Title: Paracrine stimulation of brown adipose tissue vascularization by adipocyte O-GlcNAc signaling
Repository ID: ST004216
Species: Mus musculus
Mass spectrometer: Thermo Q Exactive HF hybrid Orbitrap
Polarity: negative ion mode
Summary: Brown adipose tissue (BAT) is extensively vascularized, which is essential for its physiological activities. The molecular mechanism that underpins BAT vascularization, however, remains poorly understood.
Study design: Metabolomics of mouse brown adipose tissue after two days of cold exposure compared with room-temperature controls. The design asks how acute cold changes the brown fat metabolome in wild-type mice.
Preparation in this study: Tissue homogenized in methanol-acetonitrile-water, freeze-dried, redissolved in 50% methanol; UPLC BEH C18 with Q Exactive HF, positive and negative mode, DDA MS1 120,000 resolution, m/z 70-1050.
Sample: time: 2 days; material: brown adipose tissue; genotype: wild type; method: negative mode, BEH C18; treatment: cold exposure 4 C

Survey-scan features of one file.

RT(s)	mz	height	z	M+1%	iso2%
41	86.761	3.3e5	-	-	-
41	588.075	3.1e5	-	-	-
41	112.052	2.9e5	-	-	-
41	426.022	2.8e5	-	-	-
41	382.100	2.6e5	-	-	-
41	245.030	2.4e5	-	-	-
41	384.032	2.1e5	-	-	-
41	196.023	1.9e5	-	-	-
41	190.018	1.6e5	-	-	-
41	240.996	1.4e5	-	-	-
41	253.093	1.3e5	-	-	-
41	442.954	1.2e5	-	-	-
41	151.061	8.4e4	-	-	-
41	282.036	6.5e4	-	-	-
42	117.075	3.3e5	-	-	-
42	282.999	3.2e5	-	-	-
42	468.956	3.2e5	-	-	-
42	235.008	3.1e5	-	-	-
42	228.085	3.1e5	-	-	-
42	220.040	3.0e5	-	-	-
42	220.082	3.0e5	-	-	-
42	98.007	2.9e5	-	-	-
42	173.093	2.8e5	-	-	-
42	504.996	2.6e5	-	-	-
42	414.043	2.5e5	-	-	-
42	334.024	2.4e5	-	-	-
42	160.062	2.4e5	-	-	-
42	349.998	2.4e5	-	-	-
42	99.009	2.3e5	-	-	-
42	335.012	2.1e5	-	-	-
42	542.951	2.0e5	-	-	-
42	193.035	1.8e5	-	-	-
42	506.091	1.8e5	-	-	-
42	193.991	1.7e5	-	-	-
42	307.002	1.6e5	-	-	-
42	187.109	1.6e5	-	-	-
42	417.986	1.3e5	-	-	-
42	282.011	1.3e5	-	-	-
42	214.070	1.2e5	-	-	-
42	328.058	1.2e5	-	-	-
